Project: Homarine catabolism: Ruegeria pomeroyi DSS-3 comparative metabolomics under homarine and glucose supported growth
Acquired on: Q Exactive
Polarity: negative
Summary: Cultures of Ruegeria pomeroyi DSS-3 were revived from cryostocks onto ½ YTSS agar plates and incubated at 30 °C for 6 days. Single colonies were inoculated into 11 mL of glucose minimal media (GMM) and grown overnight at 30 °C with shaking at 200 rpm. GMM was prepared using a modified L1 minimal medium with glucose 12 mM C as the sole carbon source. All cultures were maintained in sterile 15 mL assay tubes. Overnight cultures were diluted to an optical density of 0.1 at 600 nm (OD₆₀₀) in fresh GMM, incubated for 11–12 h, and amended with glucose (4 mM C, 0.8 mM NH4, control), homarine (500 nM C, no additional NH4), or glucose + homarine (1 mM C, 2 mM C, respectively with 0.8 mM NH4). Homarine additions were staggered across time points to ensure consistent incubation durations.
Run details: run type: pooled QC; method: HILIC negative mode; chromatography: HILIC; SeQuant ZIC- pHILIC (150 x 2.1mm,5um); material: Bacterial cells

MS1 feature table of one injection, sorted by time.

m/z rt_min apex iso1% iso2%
61.0162 8.93 5.6e4 - -
233.9239 8.93 5.3e4 - -
125.8988 8.93 4.4e4 - -
87.0187 8.93 3.2e4 - -
293.1144 8.95 7.0e4 - -
156.9428 8.95 6.7e4 - -
93.0333 8.97 9.8e4 - -
221.1543 8.97 4.9e4 - -
61.0038 8.97 4.2e4 - -
74.9925 8.98 1.7e5 - -
123.9009 9.00 1.0e5 - -
141.0004 9.00 4.5e4 - -
134.9595 9.00 3.9e4 - -
119.9458 9.00 3.5e4 - -
222.9146 9.00 3.0e4 - -
224.0124 9.06 3.0e4 - -
364.8890 9.08 4.3e4 - -
117.0910 9.08 3.1e4 - -
136.0504 9.09 2.1e5 - -
138.0662 9.09 1.2e5 - -
174.8279 9.09 3.8e4 - -
171.8306 9.11 2.6e5 - -
204.0884 9.11 4.0e4 - -
174.0664 9.11 3.8e4 - -
74.9605 9.11 3.2e4 - -
132.0193 9.11 3.1e4 - -
268.9013 9.12 3.3e4 - -
131.0353 9.14 2.5e5 - -
136.0506 9.14 2.3e5 - -
122.0348 9.14 2.0e5 - -
146.0714 9.14 9.0e4 - -
90.0085 9.14 7.9e4 - -
150.0299 9.14 5.5e4 - -
89.0133 9.14 4.6e4 - -
138.0298 9.14 4.3e4 - -
191.0932 9.14 4.3e4 - -
237.0891 9.14 3.8e4 - -
189.0774 9.16 1.0e5 - -
61.0157 9.16 5.7e4 - -
160.0620 9.16 4.8e4 - -
146.0238 9.16 3.9e4 - -
98.0348 9.16 3.7e4 - -
168.8354 9.17 1.1e5 - -
173.8280 9.17 6.6e4 - -
61.0141 9.17 6.5e4 - -
94.0034 9.17 3.9e4 - -
179.0567 9.17 3.4e4 - -
66.0085 9.19 1.2e5 - -
93.0082 9.19 8.5e4 - -
104.0242 9.19 3.5e4 - -
146.0543 9.19 3.1e4 - -
182.9293 9.21 2.0e5 - -
203.0931 9.21 4.7e4 - -
164.0821 9.21 3.7e4 - -
134.0461 9.21 3.3e4 - -
156.9110 9.22 1.0e5 - -
187.0969 9.22 1.0e5 - -
184.9265 9.22 8.0e4 - -
158.9081 9.22 7.2e4 - -
172.8295 9.24 8.5e4 - -
230.9036 9.24 3.4e4 - -
61.0263 9.24 3.3e4 - -
413.0856 9.24 3.0e4 - -
209.9336 9.25 2.2e5 - -
131.8888 9.25 1.0e5 - -
100.0028 9.25 3.7e4 - -
151.0616 9.25 3.5e4 - -
329.1525 9.27 4.9e4 - -
159.9045 9.28 1.7e5 - -
213.0734 9.28 6.6e4 - -
233.9238 9.28 4.4e4 - -
227.3132 9.28 3.7e4 - -
280.9878 9.28 3.3e4 - -
146.0237 9.28 3.0e4 - -
211.9307 9.30 1.1e5 - -
328.1685 9.30 1.1e5 - -
188.0922 9.30 9.4e4 - -
96.9208 9.30 9.3e4 - -
242.1033 9.30 7.3e4 - -
150.8857 9.30 6.8e4 - -
221.1543 9.30 3.4e4 - -
336.8986 9.32 9.1e4 - -
212.9280 9.32 7.6e4 - -
132.8991 9.32 5.9e4 - -
61.0166 9.32 5.8e4 - -
330.1656 9.32 5.1e4 - -
61.0261 9.32 4.4e4 - -
282.9846 9.32 4.1e4 - -
162.8416 9.32 3.3e4 - -
84.0272 9.32 3.3e4 - -
225.0256 9.33 2.4e5 - -
96.9589 9.33 3.4e4 - -
136.8906 9.35 2.1e5 - -
288.9089 9.35 1.9e5 - -
174.0776 9.35 4.2e4 - -
132.0193 9.35 3.4e4 - -
94.0285 9.35 3.2e4 - -
304.0159 9.35 3.0e4 - -
287.9115 9.37 8.9e4 - -
135.8937 9.37 7.6e4 - -
